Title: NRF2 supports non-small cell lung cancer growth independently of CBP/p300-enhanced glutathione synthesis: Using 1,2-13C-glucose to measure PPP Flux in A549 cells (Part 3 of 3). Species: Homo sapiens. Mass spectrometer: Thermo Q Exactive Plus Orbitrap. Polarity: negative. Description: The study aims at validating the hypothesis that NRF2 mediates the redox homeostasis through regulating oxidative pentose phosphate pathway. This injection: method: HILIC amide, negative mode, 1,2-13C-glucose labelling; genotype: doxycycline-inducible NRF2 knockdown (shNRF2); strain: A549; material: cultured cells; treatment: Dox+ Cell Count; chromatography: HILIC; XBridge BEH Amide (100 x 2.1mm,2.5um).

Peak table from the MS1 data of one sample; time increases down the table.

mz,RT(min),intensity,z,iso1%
221.060,5.17,3.7e6,1,9
155.001,5.17,3.5e6,-,-
114.935,5.17,1.0e6,-,-
306.077,5.17,3.3e5,-,-
123.901,5.18,1.1e6,-,-
239.016,5.18,6.3e5,-,-
178.972,5.18,5.8e5,-,-
125.899,5.18,4.2e5,-,-
130.086,5.18,3.1e6,-,-
89.023,5.18,2.6e6,-,-
91.030,5.18,1.1e6,-,-
127.000,5.18,2.8e6,-,-
134.046,5.18,2.2e6,-,-
171.910,5.19,4.4e5,-,-
132.965,5.19,3.4e5,-,-
156.981,5.20,5.5e5,-,-
125.899,5.20,3.1e5,-,-
112.050,5.20,2.6e6,-,-
82.953,5.20,1.5e6,-,-
90.046,5.20,4.7e5,-,-
231.978,5.20,4.3e5,-,-
130.086,5.21,3.1e6,-,-
482.962,5.21,3.0e6,-,-
483.965,5.21,1.7e6,-,-
184.985,5.21,1.1e6,-,-
484.968,5.21,1.1e6,-,-
425.081,5.21,1.0e6,1,21
186.992,5.21,7.4e5,-,-
96.959,5.21,3.9e5,-,-
504.944,5.21,3.0e5,-,-
402.995,5.21,1.2e6,-,-
403.999,5.21,7.9e5,-,-
486.975,5.21,6.2e5,1,27
154.974,5.21,5.1e5,-,-
405.002,5.21,4.4e5,-,-
336.058,5.21,3.0e5,1,20
407.009,5.21,3.0e5,-,-
89.023,5.22,2.5e6,-,-
485.972,5.22,8.9e5,-,-
91.030,5.22,8.9e5,-,-
133.008,5.22,4.5e5,-,-
406.005,5.22,4.0e5,-,-
110.024,5.23,1.2e6,-,-
154.946,5.23,5.6e5,-,-
172.957,5.24,2.7e6,-,-
196.994,5.24,1.6e6,-,-
67.906,5.24,5.1e5,-,-
272.089,5.24,4.2e5,-,-
173.957,5.24,3.0e5,-,-
613.153,5.24,3.3e6,1,33
130.086,5.24,3.1e6,-,-
633.128,5.24,6.1e5,1,38
396.602,5.24,5.1e5,2,34
316.060,5.25,8.8e5,2,30
333.029,5.25,5.2e5,2,35
155.001,5.26,3.9e6,-,-
158.938,5.27,6.6e5,-,-
338.989,5.27,3.9e5,-,-
449.105,5.27,2.2e6,1,35
451.112,5.27,8.2e5,1,39
112.050,5.29,2.3e6,-,-
236.988,5.29,4.2e5,1,16
117.009,5.29,8.3e5,-,-
133.008,5.29,4.6e5,-,-
196.894,5.30,1.1e6,-,-
127.000,5.31,2.8e6,-,-
176.935,5.31,7.1e5,-,-
113.014,5.31,6.1e5,-,-
241.059,5.31,5.1e5,-,-
155.001,5.31,4.0e6,-,-
82.953,5.31,1.8e6,-,-
174.946,5.31,1.8e6,-,-
194.946,5.31,8.3e5,-,-
60.992,5.31,1.0e6,-,-
340.996,5.32,1.2e6,-,-
171.910,5.32,5.6e5,-,-
252.999,5.32,4.0e5,-,-
111.008,5.33,2.4e6,-,-
61.987,5.33,2.2e6,-,-
112.011,5.33,8.4e5,-,-
402.011,5.33,3.6e5,1,33
481.977,5.33,1.3e6,1,28
133.008,5.33,6.0e5,-,-
205.035,5.33,3.4e5,-,-
168.989,5.34,2.9e6,-,-
134.046,5.34,1.9e6,-,-
159.113,5.34,1.4e6,1,13
88.039,5.34,4.9e6,-,-
136.023,5.36,3.7e6,-,-
179.037,5.36,5.7e5,-,-
89.023,5.37,2.8e6,-,-
145.097,5.37,1.5e6,-,-
119.016,5.37,1.2e6,-,-
116.006,5.37,1.3e6,-,-
134.019,5.37,3.6e5,-,-
154.061,5.38,2.0e6,1,8
132.029,5.38,1.9e6,1,14
255.107,5.38,1.8e6,1,9
195.050,5.38,1.1e6,1,13
156.077,5.38,9.7e5,1,9
271.081,5.38,7.8e5,-,-
112.984,5.38,5.2e5,-,-
61.987,5.38,3.7e6,-,-
197.057,5.38,1.7e6,1,8
174.101,5.38,8.8e5,1,9
347.216,5.38,8.7e5,1,17
369.198,5.38,7.8e5,-,-
193.035,5.38,6.1e5,-,-
119.034,5.38,5.2e5,-,-
521.328,5.38,4.3e5,1,29
135.029,5.39,3.3e6,1,6
117.009,5.39,1.3e6,-,-
165.040,5.39,9.3e5,-,-
117.018,5.39,4.7e5,-,-
445.193,5.39,3.3e5,-,-
135.018,5.39,9.9e5,-,-
133.008,5.39,7.4e5,-,-
166.043,5.39,6.7e5,-,-
132.964,5.40,7.9e5,1,14
112.050,5.40,2.2e6,-,-
116.071,5.40,1.2e6,-,-
91.030,5.40,1.1e6,-,-
137.027,5.40,7.1e5,-,-
88.039,5.41,5.0e6,-,-
61.987,5.41,3.4e6,-,-
89.023,5.41,3.0e6,-,-
117.009,5.41,1.2e6,-,-
74.023,5.41,5.6e5,-,-
293.063,5.41,4.6e5,-,-
134.046,5.41,2.2e6,-,-
133.063,5.42,7.5e5,1,17
90.046,5.42,4.0e5,-,-
103.002,5.42,3.2e5,-,-
89.023,5.42,2.9e6,-,-
155.001,5.43,4.3e6,-,-
132.962,5.43,4.9e5,-,-
61.987,5.44,3.4e6,-,-
141.019,5.45,3.3e5,-,-
89.023,5.46,2.7e6,-,-
112.050,5.46,2.1e6,-,-
119.016,5.46,1.3e6,-,-
133.008,5.46,6.5e5,-,-
117.009,5.46,1.1e6,-,-
132.964,5.46,6.7e5,1,15
78.958,5.47,2.4e6,-,-
135.029,5.47,1.2e6,-,-
116.006,5.47,1.0e6,-,-
91.030,5.47,1.0e6,-,-
90.046,5.47,3.7e5,-,-
82.953,5.48,2.0e6,-,-
111.008,5.48,1.9e6,-,-
88.987,5.49,3.9e6,-,-
61.987,5.49,3.6e6,-,-
320.062,5.49,1.3e6,1,24
133.063,5.49,6.5e5,1,17
133.008,5.49,6.0e5,-,-
155.001,5.49,4.4e6,-,-
134.046,5.49,3.0e6,-,-
89.023,5.49,2.6e6,-,-
302.052,5.49,7.1e5,-,-
115.039,5.49,6.2e5,-,-
305.045,5.50,3.1e5,-,-
78.958,5.50,2.1e6,-,-
147.029,5.50,4.3e5,-,-
306.077,5.51,4.9e5,-,-
91.030,5.53,1.0e6,-,-
134.046,5.53,2.7e6,-,-
133.063,5.53,5.8e5,1,16
111.008,5.54,2.2e6,-,-
78.958,5.54,2.1e6,-,-
123.901,5.54,4.8e5,-,-
135.029,5.55,1.1e6,-,-
140.985,5.55,3.0e5,-,-
116.927,5.55,4.0e6,-,-
88.987,5.55,3.8e6,-,-
89.023,5.55,2.7e6,-,-
82.953,5.55,2.2e6,-,-
116.006,5.55,9.2e5,-,-
142.019,5.55,9.1e5,-,-
173.008,5.55,6.2e5,-,-
132.964,5.55,5.9e5,1,16
133.008,5.55,5.5e5,-,-
87.007,5.55,4.8e5,-,-
88.039,5.56,4.4e6,-,-
168.989,5.56,3.4e6,-,-
111.008,5.56,2.6e6,-,-
195.033,5.56,2.0e6,-,-
158.911,5.56,4.2e5,-,-
78.958,5.56,2.2e6,-,-
112.011,5.56,8.3e5,-,-
113.014,5.56,6.8e5,-,-
117.928,5.56,5.2e5,-,-
155.001,5.57,4.4e6,-,-
141.019,5.57,3.0e5,-,-
89.023,5.58,2.6e6,-,-
112.050,5.58,2.0e6,-,-
114.055,5.58,1.4e6,-,-
132.963,5.58,5.4e5,-,-
133.062,5.58,4.4e5,-,-
194.029,5.58,2.4e6,-,-
205.035,5.58,3.0e5,-,-
133.008,5.59,5.0e5,-,-
175.015,5.59,3.1e5,-,-
196.036,5.59,3.5e5,-,-
88.039,5.60,4.1e6,-,-
94.979,5.60,8.2e5,-,-
132.964,5.60,5.7e5,-,-
85.028,5.60,2.9e5,-,-
89.023,5.60,2.7e6,-,-
91.030,5.60,1.0e6,-,-
133.008,5.60,5.1e5,-,-
60.992,5.60,5.1e5,-,-
119.034,5.60,4.5e5,-,-
236.988,5.60,3.2e5,-,-
113.014,5.61,7.4e5,-,-
121.028,5.61,6.4e5,-,-
88.039,5.62,4.4e6,-,-
61.987,5.62,4.0e6,-,-
134.046,5.62,2.7e6,-,-
90.046,5.62,3.7e5,-,-
133.008,5.63,5.3e5,-,-
82.953,5.63,2.9e6,-,-
78.958,5.63,1.9e6,-,-
61.017,5.64,4.9e6,-,-
111.008,5.64,2.3e6,-,-
155.001,5.64,4.5e6,-,-
117.009,5.64,9.4e5,-,-
142.019,5.64,9.3e5,-,-
91.030,5.65,9.5e5,-,-
129.018,5.65,3.0e5,-,-
114.055,5.65,1.4e6,-,-
119.016,5.65,1.1e6,-,-
88.039,5.66,4.3e6,-,-
89.023,5.66,2.5e6,-,-
155.001,5.67,4.5e6,-,-
61.987,5.67,4.1e6,-,-
133.062,5.67,5.3e5,-,-
132.965,5.67,3.0e5,-,-
91.030,5.68,8.8e5,-,-
111.008,5.68,2.0e6,-,-
78.958,5.69,1.8e6,-,-
61.017,5.70,4.6e6,-,-
88.039,5.70,4.0e6,-,-
133.008,5.70,4.7e5,-,-
134.894,5.71,6.6e5,-,-
88.039,5.72,4.0e6,-,-
78.958,5.72,1.7e6,-,-
119.016,5.73,1.2e6,1,5
133.008,5.73,4.8e5,-,-
89.023,5.73,2.4e6,-,-
61.987,5.74,4.6e6,-,-
114.055,5.74,1.3e6,-,-
82.953,5.75,3.1e6,-,-
155.001,5.75,5.0e6,-,-
111.008,5.75,1.9e6,-,-
133.064,5.76,3.2e5,-,-
61.987,5.76,4.7e6,-,-
113.014,5.76,5.3e5,-,-
78.958,5.77,1.6e6,-,-
130.086,5.77,2.0e6,-,-
82.953,5.78,3.2e6,-,-
89.023,5.78,2.4e6,-,-
88.987,5.78,2.0e6,-,-
91.030,5.78,9.5e5,-,-
89.023,5.80,2.3e6,-,-
88.987,5.80,2.1e6,-,-
113.014,5.80,4.7e5,-,-
90.046,5.80,3.9e5,-,-
116.071,5.81,1.0e6,-,-
82.953,5.82,3.1e6,-,-
89.023,5.82,2.3e6,-,-
84.950,5.82,1.3e6,-,-
133.008,5.82,4.1e5,-,-
91.030,5.82,1.1e6,-,-
119.034,5.83,4.6e5,-,-
130.086,5.84,2.2e6,-,-
117.009,5.84,7.5e5,-,-
135.029,5.84,1.2e6,-,-
133.017,5.84,9.3e5,-,-
113.014,5.84,4.2e5,-,-
78.958,5.85,1.5e6,-,-
117.009,5.85,8.0e5,-,-
134.046,5.86,2.4e6,-,-
130.086,5.86,1.9e6,-,-
116.071,5.86,9.5e5,-,-
116.006,5.86,8.0e5,-,-
82.953,5.86,3.2e6,-,-
88.987,5.86,1.7e6,-,-
112.050,5.88,1.8e6,-,-
133.008,5.88,4.2e5,-,-
135.029,5.90,1.2e6,-,-
90.046,5.90,3.5e5,-,-
155.001,5.90,4.9e6,-,-
113.014,5.90,3.6e5,-,-
82.953,5.91,3.3e6,-,-
78.958,5.91,1.4e6,-,-
141.019,5.91,3.1e5,-,-
119.016,5.92,1.2e6,-,-
96.968,5.93,4.6e6,-,-
119.016,5.93,1.1e6,-,-
113.014,5.93,3.4e5,-,-
88.039,5.94,3.8e6,-,-
78.958,5.94,1.2e6,-,-
133.008,5.94,3.8e5,-,-
121.028,5.94,6.5e5,-,-
96.968,5.95,4.7e6,-,-
133.064,5.95,3.0e5,-,-
78.958,5.96,1.3e6,-,-
119.034,5.96,4.5e5,-,-
89.023,5.97,2.2e6,-,-
133.062,5.97,3.6e5,-,-
60.017,5.97,4.0e5,-,-
134.046,5.98,2.1e6,-,-
96.968,5.99,4.6e6,-,-
194.905,5.99,4.6e6,-,-
78.958,5.99,1.3e6,-,-
116.071,5.99,9.0e5,-,-
143.070,5.99,4.5e5,-,-
133.008,6.00,3.7e5,-,-
119.016,6.00,1.1e6,-,-
195.905,6.01,7.9e5,-,-
90.046,6.01,3.6e5,-,-
84.950,6.01,1.3e6,-,-
119.034,6.02,4.9e5,-,-
134.046,6.03,2.0e6,-,-
155.001,6.05,4.5e6,-,-
89.023,6.05,2.2e6,-,-
133.063,6.05,3.6e5,-,-
130.086,6.06,1.9e6,-,-
135.029,6.06,1.3e6,-,-
119.034,6.06,5.0e5,-,-
117.009,6.06,5.5e5,-,-
134.046,6.07,2.2e6,-,-
133.018,6.07,3.6e5,-,-
96.968,6.08,4.1e6,-,-
112.050,6.09,1.8e6,-,-
116.071,6.09,9.8e5,-,-
117.009,6.09,5.6e5,-,-
133.009,6.09,3.2e5,-,-
78.958,6.09,1.1e6,-,-
119.016,6.10,1.1e6,-,-
112.984,6.10,5.0e5,-,-
119.034,6.11,5.0e5,-,-
130.086,6.11,1.9e6,-,-
272.883,6.11,8.5e5,-,-
132.964,6.11,3.6e5,-,-
90.046,6.11,3.5e5,-,-
117.009,6.11,5.8e5,-,-
96.968,6.12,3.9e6,-,-
89.023,6.12,2.3e6,-,-
119.034,6.14,5.8e5,-,-
133.063,6.14,3.3e5,1,18
119.016,6.15,1.1e6,-,-
89.023,6.16,2.2e6,-,-
96.968,6.18,4.1e6,-,-
165.018,6.18,1.1e6,-,-
117.009,6.18,5.0e5,-,-
82.953,6.19,3.6e6,-,-
84.950,6.19,1.3e6,-,-
73.028,6.20,6.1e5,-,-
119.016,6.21,1.1e6,-,-
78.958,6.21,1.0e6,-,-
132.963,6.21,3.2e5,-,-
117.009,6.22,5.0e5,-,-
130.086,6.22,2.0e6,-,-
112.050,6.22,1.7e6,-,-
123.901,6.23,4.4e5,-,-
171.065,6.23,3.2e5,-,-
134.046,6.24,2.3e6,-,-
119.034,6.24,4.9e5,-,-
129.055,6.24,4.8e5,-,-
119.016,6.24,1.1e6,-,-
117.009,6.25,4.7e5,-,-
133.063,6.26,3.0e5,-,-
112.050,6.26,1.9e6,-,-
88.039,6.27,3.6e6,-,-
117.009,6.27,4.9e5,-,-
132.964,6.27,3.0e5,-,-
114.055,6.30,1.3e6,-,-
133.063,6.30,3.0e5,1,17
117.009,6.31,5.2e5,-,-
82.953,6.32,3.7e6,-,-
71.013,6.32,4.4e5,-,-
132.964,6.32,3.1e5,-,-
91.030,6.32,9.1e5,-,-
89.023,6.33,2.2e6,-,-
133.017,6.34,6.8e5,-,-
141.019,6.34,3.4e5,-,-
119.016,6.37,1.1e6,-,-
78.958,6.39,1.1e6,-,-
119.034,6.39,5.3e5,-,-
135.029,6.40,1.0e6,-,-
117.009,6.40,4.5e5,-,-
88.039,6.40,3.5e6,-,-
96.968,6.40,3.5e6,-,-
134.046,6.40,2.2e6,-,-
112.050,6.40,1.9e6,-,-
84.950,6.40,1.4e6,-,-
129.055,6.40,4.9e5,-,-
90.046,6.40,3.4e5,-,-
